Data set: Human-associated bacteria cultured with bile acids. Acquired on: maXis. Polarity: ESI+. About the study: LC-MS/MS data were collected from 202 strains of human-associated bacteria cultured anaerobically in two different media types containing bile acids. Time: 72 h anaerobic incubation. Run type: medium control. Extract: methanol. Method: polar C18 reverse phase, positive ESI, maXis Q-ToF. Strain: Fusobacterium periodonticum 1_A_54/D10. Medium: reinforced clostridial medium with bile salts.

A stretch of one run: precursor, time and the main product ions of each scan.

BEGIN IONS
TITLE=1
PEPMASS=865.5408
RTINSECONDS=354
80.9259 10
82.9266 8
212.1294 7
216.0917 6
416.2918 9
437.2690 25
451.2662 6
473.2359 100
474.2448 38
475.2331 27
476.2491 8
500.2852 7
615.3525 7
862.5151 6
END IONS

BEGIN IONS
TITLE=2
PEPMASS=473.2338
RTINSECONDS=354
80.9271 23
82.9253 15
376.1495 6
387.2237 7
395.2248 21
413.2344 15
415.2763 100
416.2778 22
431.2444 56
433.2968 15
434.2903 13
437.2620 12
449.2515 42
467.2702 11
END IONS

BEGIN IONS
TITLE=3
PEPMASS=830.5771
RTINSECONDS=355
415.2750 8
437.1917 16
437.2604 100
438.1958 6
438.2636 27
439.2633 8
455.2757 4
830.5657 4
END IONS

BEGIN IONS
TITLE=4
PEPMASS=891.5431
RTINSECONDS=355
107.9475 29
437.2636 69
438.2607 31
495.2036 13
496.2122 17
497.2192 15
500.2452 33
517.2411 13
518.2430 13
845.5282 100
846.5247 43
847.5220 22
847.5717 16
851.5344 33
END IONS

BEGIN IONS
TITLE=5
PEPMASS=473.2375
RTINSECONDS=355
80.9276 26
83.0432 5
391.2010 6
395.2160 9
413.2336 31
414.2346 9
415.2795 100
416.2760 13
420.2465 5
431.2445 45
437.2639 26
438.2667 10
449.2545 29
467.2641 15
END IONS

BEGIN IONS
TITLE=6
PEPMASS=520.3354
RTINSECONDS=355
86.0767 20
104.0869 11
181.0146 8
184.0598 90
238.0904 9
395.2267 16
413.2304 25
431.2453 49
432.2463 25
437.2545 18
449.2580 100
450.2588 50
467.2644 50
477.2528 23
END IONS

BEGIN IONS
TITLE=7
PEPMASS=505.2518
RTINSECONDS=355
121.0671 8
221.1010 8
236.0980 7
357.2845 9
415.2576 8
415.3033 10
431.2504 22
433.2737 9
434.2721 8
437.2609 100
438.2630 11
439.2602 9
449.2555 12
467.2702 9
END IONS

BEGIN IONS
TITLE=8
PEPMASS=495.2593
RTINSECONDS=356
80.9274 6
147.0982 7
197.1306 8
279.1490 7
303.2274 7
321.3076 6
403.0021 6
430.2134 6
434.2168 9
437.2647 100
438.2666 12
440.2317 6
449.2585 10
460.3444 6
END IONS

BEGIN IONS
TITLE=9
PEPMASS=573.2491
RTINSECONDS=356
91.0351 6
107.0681 6
116.0533 6
226.9434 7
325.0503 8
338.0952 7
350.1619 6
415.2774 6
437.2616 100
438.2655 39
449.2554 9
455.2635 11
457.2094 7
505.2539 20
END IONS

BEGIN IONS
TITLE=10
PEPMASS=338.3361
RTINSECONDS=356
81.0503 39
83.0666 55
93.0520 41
95.0670 98
97.0443 35
97.0823 88
100.0588 79
107.0669 52
109.0821 29
111.0987 42
121.0839 51
125.0811 29
149.1176 40
321.2563 100
END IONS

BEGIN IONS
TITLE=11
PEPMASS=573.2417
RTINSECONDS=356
197.0662 8
231.1125 6
437.1996 12
437.2617 100
438.2673 27
441.3203 4
449.2690 5
451.6921 5
455.2623 5
505.2513 17
506.2578 8
512.2505 7
529.1080 5
570.9904 5
END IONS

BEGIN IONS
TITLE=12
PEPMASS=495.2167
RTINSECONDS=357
209.0991 10
210.0733 11
215.1791 11
251.1536 12
285.1379 9
294.8604 9
416.2744 9
431.7548 17
433.2729 14
437.2587 100
438.2595 32
449.2435 23
467.2775 17
468.7301 10
END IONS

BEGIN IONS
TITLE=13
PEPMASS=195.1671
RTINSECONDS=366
77.0174 5
95.0298 5
98.0386 5
107.0300 25
108.0348 20
124.0710 6
135.0279 100
136.0403 6
137.0498 6
149.9464 5
150.0523 6
150.1018 5
169.0049 7
END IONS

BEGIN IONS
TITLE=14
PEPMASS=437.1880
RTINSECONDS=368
80.9278 8
84.0682 8
128.9367 38
142.9843 8
147.0970 8
169.9955 10
184.8747 15
236.9465 11
273.1658 10
304.8202 11
367.3025 8
403.3055 8
435.2977 8
437.1894 100
END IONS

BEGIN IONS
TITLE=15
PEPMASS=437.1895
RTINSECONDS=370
128.9364 22
140.9504 10
153.0785 12
158.9543 12
160.9558 11
170.9498 11
186.0632 11
195.1264 10
220.9245 16
229.2099 11
303.1170 10
321.1406 13
399.1411 11
437.1906 100
END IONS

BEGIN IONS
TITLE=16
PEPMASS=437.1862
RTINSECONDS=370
88.0183 9
95.0670 9
97.0805 10
128.9317 9
142.9513 9
146.9731 12
162.0638 9
175.0205 9
199.0202 9
264.8628 9
295.0899 12
321.1373 11
358.2733 11
437.1885 100
END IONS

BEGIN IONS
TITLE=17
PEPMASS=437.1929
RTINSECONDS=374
81.0518 11
90.9582 10
95.0674 10
170.9281 9
174.9378 10
184.8779 11
192.0146 8
222.1820 7
259.0751 10
266.2770 17
283.2548 8
324.8240 9
376.2207 10
437.1890 100
END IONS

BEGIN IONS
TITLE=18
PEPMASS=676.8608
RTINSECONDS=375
90.9580 10
129.9453 14
159.9528 9
193.0713 9
200.9413 100
202.9479 15
226.9406 30
227.2095 11
302.8968 11
336.9234 36
452.8026 10
587.1263 11
589.8029 10
618.1818 9
END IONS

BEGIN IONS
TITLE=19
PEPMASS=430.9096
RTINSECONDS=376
82.9235 6
90.9579 100
121.0875 11
135.0679 8
140.9533 5
158.9458 9
159.9540 5
170.0218 8
216.1059 7
226.9387 30
252.8597 5
311.2861 7
385.2946 5
389.1620 7
END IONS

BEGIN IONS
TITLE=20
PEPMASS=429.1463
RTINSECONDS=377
90.9569 100
158.9478 62
164.0937 9
168.9262 9
186.0358 8
213.0092 6
240.1019 8
259.0509 8
259.1406 13
288.0097 11
292.8925 10
371.1749 8
427.2769 6
427.3677 8
END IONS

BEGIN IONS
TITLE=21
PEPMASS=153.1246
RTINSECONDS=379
82.0477 5
96.0596 7
99.0721 7
111.0333 6
111.0726 7
127.0703 19
138.1031 12
153.1231 100
END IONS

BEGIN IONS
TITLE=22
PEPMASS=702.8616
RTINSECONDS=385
90.9584 22
128.9401 12
134.9910 10
158.9497 29
184.0624 21
200.9397 29
226.9414 100
242.9294 11
294.8558 12
362.3222 17
363.2196 14
365.1381 20
428.1959 11
586.8838 10
END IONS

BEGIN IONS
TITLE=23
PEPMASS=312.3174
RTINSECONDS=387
98.0886 11
99.0976 9
129.0526 13
155.1323 11
156.0648 8
195.0856 9
268.0736 10
273.8729 9
290.8829 8
295.1502 7
312.3159 100
END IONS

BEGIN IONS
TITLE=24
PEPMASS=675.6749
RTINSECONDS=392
83.0655 5
90.9614 6
97.0816 5
128.9365 9
165.0786 5
169.0161 5
200.9402 100
219.2026 5
226.9437 5
303.3082 5
336.9187 16
338.3432 15
387.2883 5
672.4051 6
END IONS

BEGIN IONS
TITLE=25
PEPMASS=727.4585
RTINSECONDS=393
158.9506 9
182.9143 12
226.9359 17
244.1062 8
252.8650 28
264.9619 8
280.2495 9
322.8534 8
337.9164 9
499.2391 10
514.8826 13
656.3715 11
666.4727 9
727.4579 100
END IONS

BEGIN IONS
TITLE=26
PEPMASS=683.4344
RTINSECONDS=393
147.1036 9
158.9511 15
184.0653 10
198.1087 10
200.9390 18
213.9844 10
218.9123 9
226.9456 13
257.0190 10
320.8557 12
346.2258 11
369.8942 11
488.8795 10
683.4377 100
END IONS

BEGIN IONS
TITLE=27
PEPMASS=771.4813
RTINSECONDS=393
90.9547 14
149.1148 12
158.9508 13
226.9415 66
242.8339 14
252.8650 11
271.9652 11
336.9005 16
362.8569 12
362.9222 32
432.9164 11
437.1847 100
438.1837 18
707.5251 14
END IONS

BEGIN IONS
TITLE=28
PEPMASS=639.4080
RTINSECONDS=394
90.9546 11
119.0679 10
200.9397 23
216.9023 11
228.9542 15
266.0945 8
275.0848 9
301.1399 24
302.0964 13
380.2076 8
403.0178 10
431.8427 12
473.3193 10
639.4082 100
END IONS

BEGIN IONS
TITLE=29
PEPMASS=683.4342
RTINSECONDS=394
126.0457 8
132.9538 13
158.9453 19
200.9368 16
240.9259 9
301.1705 8
303.1276 10
345.2284 23
394.1660 8
395.8615 9
409.1763 8
437.1902 11
546.9844 8
683.4337 100
END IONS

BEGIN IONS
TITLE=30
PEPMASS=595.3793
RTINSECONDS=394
90.9576 16
158.9561 9
184.8752 16
200.9370 25
252.8647 11
302.8493 11
312.3163 12
320.8604 11
321.8517 11
357.2058 9
375.2002 17
455.3797 9
458.2975 8
595.3822 100
END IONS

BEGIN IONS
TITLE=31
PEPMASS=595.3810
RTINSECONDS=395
137.1141 8
190.9117 8
199.0823 13
200.9361 20
203.0244 8
252.8626 8
312.3159 27
323.1403 8
393.0441 9
393.9968 9
518.1514 9
564.8365 8
592.4445 8
595.3824 100
END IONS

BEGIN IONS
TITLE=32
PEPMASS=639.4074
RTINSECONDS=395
120.9681 15
164.0175 16
174.9351 15
200.9394 26
203.0824 13
226.9284 16
298.9781 11
310.9197 11
364.9277 10
369.0223 13
414.9064 11
504.3509 19
532.7971 12
639.4048 100
END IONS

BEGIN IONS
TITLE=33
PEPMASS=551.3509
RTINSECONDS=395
128.9340 7
148.9187 11
184.0569 11
200.9347 10
213.9992 12
243.1372 9
316.1575 9
331.2124 18
401.1881 8
425.1949 8
437.1279 8
481.2548 6
549.2738 8
551.3517 100
END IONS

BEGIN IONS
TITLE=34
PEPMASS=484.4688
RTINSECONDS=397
170.0931 8
228.2217 100
229.2234 16
244.2211 8
255.2236 41
256.2260 16
256.2560 25
257.2544 22
283.2566 88
284.2615 27
311.2978 13
373.3311 8
437.2607 11
484.4700 51
END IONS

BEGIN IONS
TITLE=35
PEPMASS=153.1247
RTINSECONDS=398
96.0614 12
112.0760 5
113.0932 4
125.0909 12
127.0701 12
135.0853 6
153.1245 100
END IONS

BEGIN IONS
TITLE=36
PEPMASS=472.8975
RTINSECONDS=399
111.0608 7
130.9727 6
158.9476 8
198.0605 6
200.9423 100
202.9403 8
212.2375 7
224.8691 8
229.1848 7
273.1416 8
274.0191 6
335.1114 5
429.1709 7
470.2702 7
END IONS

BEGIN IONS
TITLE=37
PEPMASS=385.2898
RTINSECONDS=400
99.0675 34
150.0701 25
170.9933 28
182.8757 26
184.8743 100
186.2048 23
186.8964 30
217.0952 26
225.0282 20
296.3215 29
297.2398 23
299.0582 53
381.4100 17
END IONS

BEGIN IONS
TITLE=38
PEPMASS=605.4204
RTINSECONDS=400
132.9702 7
158.9475 8
200.8764 7
200.9390 100
225.8680 7
227.1180 8
264.9239 7
265.1386 7
336.9244 9
349.3032 7
493.1478 7
602.4913 8
603.4164 10
605.4198 56
END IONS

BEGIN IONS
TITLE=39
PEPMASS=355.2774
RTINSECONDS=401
76.9853 8
83.0639 8
97.0290 8
107.0658 7
113.0292 12
114.9890 10
115.0379 16
135.1073 8
145.0844 12
158.0947 8
211.1380 10
226.1636 12
241.9074 8
355.2744 100
END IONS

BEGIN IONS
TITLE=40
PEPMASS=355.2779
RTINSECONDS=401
78.9634 8
81.0505 6
90.9578 7
97.0277 5
101.0211 14
115.0404 13
129.0554 5
133.0575 6
135.1030 8
178.0335 6
286.9517 6
301.2082 6
325.1391 5
355.2765 100
END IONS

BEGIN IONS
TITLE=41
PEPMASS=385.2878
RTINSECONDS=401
90.9552 5
93.0507 6
181.1068 5
181.1317 10
182.8814 13
184.8809 6
216.9119 8
224.8762 7
257.1907 7
266.1343 7
295.2574 6
295.9338 9
359.1333 6
385.2884 100
END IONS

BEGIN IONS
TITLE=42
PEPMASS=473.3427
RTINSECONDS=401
83.0227 6
90.9576 11
120.9690 5
198.1110 5
200.9397 26
201.9498 7
230.2514 7
284.2580 8
320.8498 7
384.7794 7
411.1707 5
432.3365 5
470.3173 5
473.3438 100
END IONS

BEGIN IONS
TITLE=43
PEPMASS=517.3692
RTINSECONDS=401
120.0684 10
128.9367 6
163.1337 6
174.9344 7
184.0531 7
184.8746 11
256.2730 8
275.1623 9
299.2120 8
301.0857 10
323.1555 7
345.1389 7
515.3712 6
517.3705 100
END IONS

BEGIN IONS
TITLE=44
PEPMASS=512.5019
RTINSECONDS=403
83.0682 4
88.0561 12
101.0442 4
184.8733 7
228.2247 4
256.2545 100
257.2553 13
258.2495 4
262.8546 8
263.1587 5
274.2601 5
283.2561 93
284.2566 15
512.4987 68
END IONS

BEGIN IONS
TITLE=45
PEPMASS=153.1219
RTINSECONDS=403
92.0332 11
96.0607 9
111.0736 5
113.0975 4
122.0781 4
123.0760 4
125.0930 9
153.1236 100
END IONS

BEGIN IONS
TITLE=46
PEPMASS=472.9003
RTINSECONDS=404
90.9603 9
181.0728 8
182.8811 7
184.8786 8
200.9402 100
213.2287 9
214.2308 8
274.1323 7
279.1182 6
336.9216 13
387.2761 8
416.2455 7
442.1548 9
471.3296 8
END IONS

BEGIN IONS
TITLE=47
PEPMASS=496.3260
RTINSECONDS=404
83.0406 32
90.9568 53
123.1028 12
158.9493 100
161.0040 12
205.1803 13
226.9386 72
236.1289 13
278.2050 10
283.2527 11
316.9190 10
390.8969 10
494.2066 13
496.3324 19
END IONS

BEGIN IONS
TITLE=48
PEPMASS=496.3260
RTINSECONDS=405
83.0413 34
90.9577 31
97.0485 12
158.9481 80
202.8496 8
213.2387 8
226.8637 10
226.9414 100
227.9572 8
240.2699 8
262.9557 9
311.2856 11
475.3305 8
496.3221 35
END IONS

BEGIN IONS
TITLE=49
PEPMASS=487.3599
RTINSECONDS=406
136.1066 6
158.9524 6
176.0443 7
184.8746 12
216.9129 6
246.2368 6
255.2288 7
264.9197 6
283.2566 7
299.1176 7
363.3226 7
429.2560 11
431.1518 6
487.3589 100
END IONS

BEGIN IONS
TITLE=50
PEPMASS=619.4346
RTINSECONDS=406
200.9395 21
246.9163 21
269.9232 19
393.9641 60
413.9655 31
415.9655 31
416.9620 16
475.9885 32
477.9863 17
540.0029 100
541.0079 18
557.1536 17
558.0114 21
619.4380 98
END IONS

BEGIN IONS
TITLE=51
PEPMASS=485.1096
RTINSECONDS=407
81.0467 15
158.9497 14
169.8093 8
216.9066 9
226.9420 11
228.2254 10
256.2566 12
283.2553 14
306.1481 9
344.8092 10
415.1876 13
418.3546 10
437.2539 16
485.1077 100
END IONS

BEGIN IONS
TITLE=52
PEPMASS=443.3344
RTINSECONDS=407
78.0274 10
90.9602 8
128.9356 8
167.0439 7
178.1089 10
184.8809 9
225.0290 7
263.1151 9
263.8591 8
373.1609 8
397.8691 7
411.1132 10
441.2461 7
443.3305 100
END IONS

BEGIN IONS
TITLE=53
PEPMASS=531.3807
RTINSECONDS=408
91.9614 5
111.0630 5
140.9600 6
194.9884 5
200.9412 15
216.9173 5
226.9373 14
283.2514 22
329.2439 6
405.2884 5
525.4115 7
528.3978 6
529.3976 8
531.3879 100
END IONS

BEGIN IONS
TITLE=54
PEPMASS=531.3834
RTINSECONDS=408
83.0379 6
90.9589 15
158.9482 11
190.9088 6
200.9427 23
226.9399 12
242.1248 8
254.2449 6
283.2568 72
284.2545 6
307.1464 6
362.3185 7
528.6642 7
531.3851 100
END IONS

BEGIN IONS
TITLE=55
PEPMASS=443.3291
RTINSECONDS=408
142.0147 4
145.0087 6
149.0076 3
167.0405 3
182.8848 4
225.0285 4
304.9449 4
342.9901 4
377.2391 14
405.2421 5
427.2984 4
441.2902 4
441.4228 3
443.3316 100
END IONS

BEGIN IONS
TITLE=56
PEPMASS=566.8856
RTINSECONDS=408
90.9569 26
153.1223 6
158.9503 62
224.9283 6
226.8666 7
226.9416 100
240.0822 6
249.2109 6
282.2704 5
283.2511 5
284.2554 7
284.2819 12
294.8548 9
311.2905 10
END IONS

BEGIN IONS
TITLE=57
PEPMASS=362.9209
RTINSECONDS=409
90.9575 100
91.9616 7
95.0674 6
123.0263 6
150.0516 5
158.9500 63
165.0348 5
187.0381 8
200.9478 5
226.9442 27
227.8716 6
227.9365 5
269.1049 5
322.9691 7
END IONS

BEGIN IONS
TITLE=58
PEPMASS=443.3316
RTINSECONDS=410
132.9430 5
133.0823 4
170.9529 5
177.0748 5
252.8699 5
256.1440 5
307.0395 6
350.3588 5
374.3026 5
376.1678 6
377.2438 4
389.2823 5
435.4247 5
443.3278 100
END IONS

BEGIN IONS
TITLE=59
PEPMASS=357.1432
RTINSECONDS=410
100.0072 11
114.0724 13
163.1367 11
165.1156 10
184.8746 11
195.1267 15
205.0563 10
221.0812 13
231.1284 13
247.0822 11
287.0426 13
355.2376 13
355.2748 100
357.1448 14
END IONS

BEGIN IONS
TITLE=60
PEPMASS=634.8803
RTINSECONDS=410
90.9571 10
158.9492 18
197.9652 6
216.9119 6
224.9622 6
226.8639 11
226.9409 100
266.1678 9
294.8604 10
333.2734 6
362.8508 27
377.0756 6
430.8345 6
629.0861 6
END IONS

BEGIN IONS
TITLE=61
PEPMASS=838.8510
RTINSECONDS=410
90.9572 7
158.9500 5
184.8767 4
200.9404 11
226.9031 5
226.9409 100
294.9335 11
296.9320 4
355.1312 4
362.8398 5
362.9210 29
364.9395 6
430.8374 7
430.9082 12
END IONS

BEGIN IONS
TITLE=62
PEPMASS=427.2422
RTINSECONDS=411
80.9267 6
90.9583 100
120.9674 8
123.0997 7
152.0221 7
158.9491 61
167.0887 7
184.8753 16
226.9402 16
303.1987 6
306.1632 6
311.2856 8
357.1389 19
357.2267 6
END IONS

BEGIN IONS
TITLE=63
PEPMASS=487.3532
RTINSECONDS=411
200.1876 9
207.0918 7
207.1223 7
216.9115 10
228.2241 23
284.2552 6
284.8011 9
354.2436 9
387.1764 7
438.2647 7
448.2742 6
451.2418 7
485.1126 15
487.3566 100
END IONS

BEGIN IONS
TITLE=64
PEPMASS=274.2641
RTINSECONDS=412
88.0561 23
102.0766 11
103.0660 6
106.0688 6
136.0739 5
174.0751 5
214.1180 8
228.2204 7
230.2314 6
254.2372 11
254.2632 8
256.2546 7
257.2596 10
274.2646 100
END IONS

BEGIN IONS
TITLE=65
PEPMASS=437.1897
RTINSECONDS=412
109.0840 12
119.0663 9
153.0747 7
162.1232 8
184.8765 51
185.8754 11
226.9114 6
237.1781 7
252.8678 14
319.1059 8
321.1377 9
357.2738 17
371.1508 10
437.1914 100
END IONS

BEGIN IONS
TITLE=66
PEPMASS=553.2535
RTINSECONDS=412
128.9388 4
205.0693 3
216.9145 3
240.9539 2
311.2871 3
312.2855 3
419.1843 6
420.1783 5
505.0927 2
550.5612 3
550.6310 27
551.3484 2
551.6288 13
553.2555 100
END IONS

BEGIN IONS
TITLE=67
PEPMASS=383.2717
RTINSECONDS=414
85.0451 11
105.0266 7
108.0669 7
114.0798 13
139.0221 7
182.8745 7
207.0851 12
212.0663 6
223.0794 10
224.8745 8
226.8952 8
295.1781 7
366.2556 7
383.2701 100
END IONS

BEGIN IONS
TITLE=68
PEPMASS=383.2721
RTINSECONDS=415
83.0380 8
90.9572 15
110.0434 6
170.1017 7
239.0450 9
248.9836 6
271.0049 7
271.0825 5
284.2776 7
297.1747 8
311.1842 6
345.2211 6
381.3342 9
383.2715 100
END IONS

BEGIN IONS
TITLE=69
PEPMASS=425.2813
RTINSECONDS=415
82.9258 23
97.0508 17
133.0590 14
170.9925 13
240.9090 15
255.0531 16
273.2090 18
288.1426 15
291.0681 16
296.1443 21
315.1552 14
357.1394 26
422.4389 26
425.2838 100
END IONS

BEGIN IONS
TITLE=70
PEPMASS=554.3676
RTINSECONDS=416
90.9577 8
128.9383 9
139.1330 11
191.0154 9
200.9414 12
216.0527 11
226.9384 11
313.1712 31
355.0519 9
550.8044 9
551.6364 50
552.4818 10
552.6335 18
554.3715 100
END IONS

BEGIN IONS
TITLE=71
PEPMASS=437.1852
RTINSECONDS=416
83.0361 10
83.0654 12
128.9382 8
184.8746 100
185.8777 10
202.8825 8
203.8974 10
232.9161 9
252.8650 10
266.0575 11
304.1183 13
304.9690 10
346.7890 11
371.1568 24
END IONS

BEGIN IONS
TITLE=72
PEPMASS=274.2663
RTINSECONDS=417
86.0380 7
88.0553 12
102.0751 12
106.0680 6
114.8394 6
173.0826 7
212.2219 5
230.1279 6
254.2377 22
256.2537 16
257.2641 6
272.3148 5
274.2646 100
END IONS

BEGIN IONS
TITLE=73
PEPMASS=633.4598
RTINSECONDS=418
90.9576 12
128.9364 4
158.9478 26
226.9434 100
243.9439 5
245.8868 5
294.8571 7
362.9165 10
388.8484 4
495.3148 4
546.3717 5
630.4893 5
631.4210 4
633.4515 38
END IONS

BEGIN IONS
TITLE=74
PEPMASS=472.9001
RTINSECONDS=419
90.9557 7
128.9345 8
134.9857 10
158.9454 14
200.9397 100
201.9405 6
246.1535 6
248.1585 6
254.8703 6
268.9303 6
336.9261 6
405.2847 6
470.3489 8
471.3253 26
END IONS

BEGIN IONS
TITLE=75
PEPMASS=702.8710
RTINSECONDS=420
90.9576 12
158.9486 26
200.9394 4
226.9403 100
227.9398 3
294.8553 4
294.9294 5
295.8599 6
362.8428 3
362.9185 14
401.0025 3
430.9089 4
END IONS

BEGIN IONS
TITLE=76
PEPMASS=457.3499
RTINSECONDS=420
184.8746 40
184.9642 10
185.8779 10
200.1887 7
227.2201 9
235.0784 7
240.1639 6
252.8694 18
261.1333 8
278.1370 7
308.1196 6
455.2663 10
455.3312 6
457.3470 100
END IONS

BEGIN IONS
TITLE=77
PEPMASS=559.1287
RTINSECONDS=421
90.9573 9
158.9492 6
159.0202 4
165.0725 4
182.9284 4
184.8784 7
200.9409 9
223.0657 4
226.9377 25
282.2853 5
283.2526 10
311.2883 9
358.0866 5
559.1276 100
END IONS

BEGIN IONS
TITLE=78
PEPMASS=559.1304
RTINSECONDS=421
90.9579 5
95.0666 2
128.9359 4
158.9499 3
184.8767 3
216.9116 4
225.0330 3
283.2506 4
301.2191 3
311.2934 5
353.0582 2
356.9285 2
357.1408 2
559.1290 100
END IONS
